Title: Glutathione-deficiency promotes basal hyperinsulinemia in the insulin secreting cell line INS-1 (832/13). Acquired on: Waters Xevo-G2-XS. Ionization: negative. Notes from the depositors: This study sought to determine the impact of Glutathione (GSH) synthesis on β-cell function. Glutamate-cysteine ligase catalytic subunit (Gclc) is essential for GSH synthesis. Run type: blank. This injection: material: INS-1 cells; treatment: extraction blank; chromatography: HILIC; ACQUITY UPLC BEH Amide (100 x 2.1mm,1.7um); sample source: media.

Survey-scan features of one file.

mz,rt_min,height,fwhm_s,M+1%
875.109,4.68,3.6e3,2,35
119.048,4.68,4.7e4,3,8
189.095,4.68,2.7e4,3,-
180.955,4.68,2.3e4,2,-
408.125,4.68,1.7e4,3,15
254.000,4.68,1.7e4,3,11
188.092,4.68,1.3e4,5,-
93.032,4.68,1.2e4,3,8
640.105,4.68,6.9e3,3,33
441.107,4.68,3.9e3,3,-
134.060,4.68,3.8e3,7,-
360.472,4.69,6.1e3,2,-
89.023,4.69,5.0e3,6,-
262.068,4.70,2.1e4,5,11
166.080,4.70,1.1e4,4,-
405.103,4.70,6.1e3,3,-
207.097,4.70,1.4e4,3,-
202.047,4.70,1.0e4,6,-
248.053,4.70,6.2e3,5,-
165.075,4.70,4.9e3,6,-
265.043,4.71,1.4e4,5,-
522.138,4.71,6.5e3,3,-
303.109,4.71,4.0e4,6,16
238.024,4.71,8.7e3,5,-
203.082,4.72,8.2e3,8,-
279.187,4.72,5.5e3,3,-
196.059,4.73,2.3e4,4,14
229.134,4.73,7.8e3,2,-
385.067,4.73,3.8e3,2,-
172.956,4.73,4.3e3,5,-
268.095,4.74,4.3e4,4,-
141.015,4.74,1.0e4,4,-
269.095,4.74,5.7e3,6,-
570.158,4.74,4.0e3,5,-
373.124,4.74,3.9e3,4,-
313.120,4.74,1.9e4,4,22
368.465,4.74,6.7e3,5,-
247.064,4.74,5.9e3,3,-
367.455,4.75,3.8e4,6,-
493.182,4.75,5.4e3,3,31
371.104,4.75,4.9e3,6,-
289.075,4.75,4.2e3,3,-
545.153,4.76,2.6e4,3,25
214.071,4.76,1.6e4,12,-
506.163,4.76,6.9e3,3,35
567.135,4.76,5.8e3,3,28
388.088,4.76,5.5e3,2,-
551.161,4.76,4.6e3,3,-
571.169,4.77,1.3e4,2,31
325.091,4.77,1.1e4,3,-
668.197,4.77,1.1e4,2,38
427.073,4.77,6.4e3,3,23
348.098,4.77,6.3e3,8,-
465.171,4.77,5.1e3,6,-
147.044,4.77,4.5e3,5,-
690.178,4.77,3.8e3,2,-
408.126,4.77,3.8e4,3,36
435.152,4.77,3.3e4,2,22
149.059,4.77,3.1e4,2,10
411.101,4.77,2.9e4,2,15
384.080,4.77,2.6e4,2,17
206.342,4.77,2.1e4,2,-
168.081,4.77,2.0e4,2,13
264.123,4.77,1.7e4,3,-
1024.351,4.77,1.5e4,2,49
141.070,4.77,1.4e4,2,-
394.110,4.77,1.1e4,3,23
174.091,4.77,1.1e4,3,14
1040.325,4.77,9.2e3,2,51
675.499,4.77,8.6e3,1,-
424.099,4.77,8.1e3,3,-
158.096,4.77,7.5e3,2,-
291.058,4.77,6.9e3,3,-
400.056,4.77,6.5e3,2,-
532.180,4.77,6.1e3,2,-
716.220,4.77,5.7e3,3,35
585.203,4.77,5.5e3,2,-
342.155,4.77,5.4e3,3,18
142.067,4.77,5.3e3,3,-
674.204,4.77,4.8e3,3,-
878.295,4.77,4.7e3,3,53
733.194,4.77,4.7e3,2,36
200.071,4.77,4.7e3,3,-
904.302,4.77,4.3e3,2,-
118.065,4.77,4.2e3,3,-
166.064,4.77,4.2e3,3,-
204.101,4.77,4.0e3,3,-
94.028,4.77,3.9e3,3,-
586.200,4.77,3.9e3,3,-
536.152,4.77,3.9e3,3,-
706.174,4.77,3.8e3,2,-
228.103,4.78,9.0e3,2,-
157.096,4.78,5.7e3,3,-
493.123,4.79,2.6e4,2,20
281.103,4.79,7.1e3,3,-
714.250,4.79,5.5e3,2,-
477.369,4.79,4.2e3,1,-
454.133,4.79,2.2e4,3,22
306.088,4.79,1.7e4,9,-
826.266,4.79,8.1e3,2,49
229.141,4.79,6.5e3,3,-
245.092,4.80,4.1e4,2,-
321.145,4.80,1.8e4,2,17
628.169,4.80,1.4e4,3,30
518.131,4.80,1.0e4,4,23
183.092,4.80,7.5e3,2,-
396.115,4.80,5.5e3,3,26
644.142,4.80,4.2e3,3,-
347.066,4.80,3.7e3,3,-
331.090,4.81,2.5e4,3,15
516.157,4.81,1.4e4,2,-
295.033,4.81,4.5e4,3,12
128.784,4.81,2.3e4,2,-
535.206,4.81,4.5e3,4,-
310.102,4.81,4.4e3,4,-
469.163,4.81,4.2e3,3,-
562.205,4.81,3.9e3,4,-
133.050,4.82,2.4e4,3,-
430.083,4.82,2.2e4,3,15
279.362,4.82,1.9e4,2,-
210.037,4.82,1.6e4,3,9
518.126,4.82,1.1e4,3,22
284.077,4.82,1.1e4,2,-
581.106,4.82,8.1e3,2,25
132.048,4.82,6.3e3,3,-
597.082,4.82,4.9e3,3,23
196.021,4.82,3.8e3,2,-
446.056,4.82,3.7e3,2,-
248.970,4.83,1.2e4,13,-
281.065,4.83,1.0e4,2,-
150.016,4.83,3.9e3,3,-
146.045,4.83,2.2e4,2,-
297.070,4.84,4.8e4,2,11
464.168,4.84,1.1e4,4,-
491.167,4.84,9.1e3,4,34
255.232,4.84,6.4e3,11,-
443.163,4.84,1.5e4,1,-
404.091,4.84,8.7e3,3,-
408.124,4.84,4.1e3,2,-
130.086,4.85,3.2e4,2,7
141.016,4.85,1.8e4,3,5
292.140,4.85,1.0e4,2,-
119.072,4.85,4.8e3,2,-
440.145,4.85,4.2e3,2,34
552.217,4.85,2.8e4,1,22
586.204,4.85,2.2e4,1,-
573.226,4.85,1.3e4,2,27
644.262,4.85,1.0e4,2,39
600.225,4.85,9.9e3,2,31
671.261,4.85,9.6e3,2,-
202.109,4.85,8.4e3,2,-
742.302,4.85,6.7e3,2,-
466.162,4.85,4.9e3,1,-
735.259,4.86,2.2e4,3,39
1033.311,4.86,2.0e4,2,33
498.581,4.86,1.7e4,2,-
766.213,4.86,9.7e3,1,-
541.207,4.86,2.7e4,1,21
335.068,4.86,1.4e4,2,13
428.135,4.86,5.3e3,2,22
773.227,4.87,1.6e4,4,31
593.289,4.87,3.7e3,2,-
79.956,4.88,3.9e4,3,-
478.187,4.88,1.1e4,3,-
475.411,4.89,4.2e4,3,5
475.692,4.89,5.1e3,2,25
242.777,4.89,4.2e4,3,-
242.882,4.89,2.9e4,3,-
475.587,4.89,1.4e4,3,13
106.980,4.89,8.0e3,4,-
177.032,4.89,7.3e3,4,-
242.627,4.90,3.8e4,3,-
191.048,4.90,5.9e3,3,-
205.064,4.90,4.3e3,3,-
236.076,4.90,4.2e3,3,-
499.580,4.90,3.0e4,2,-
219.081,4.90,3.9e3,4,-
1017.930,4.92,4.3e4,1,-
519.152,4.92,2.1e4,1,-
376.152,4.92,1.2e4,2,-
552.219,4.92,1.1e4,1,-
943.246,4.92,8.4e3,1,-
297.046,4.92,6.2e3,2,-
1095.161,4.93,4.0e4,1,-
1013.150,4.93,3.7e4,2,31
931.148,4.93,2.8e4,1,30
565.534,4.93,2.4e4,1,-
302.079,4.93,2.3e4,2,-
1191.227,4.93,2.0e4,1,-
423.079,4.93,1.9e4,2,-
1109.232,4.93,1.7e4,1,-
295.048,4.93,1.7e4,2,-
683.159,4.93,1.5e4,1,-
341.074,4.93,1.5e4,2,-
765.168,4.93,1.3e4,1,-
847.167,4.93,1.2e4,1,-
849.148,4.93,9.6e3,2,-
647.365,4.93,4.0e4,1,-
1177.169,4.93,3.8e4,2,-
753.071,4.93,3.6e4,2,23
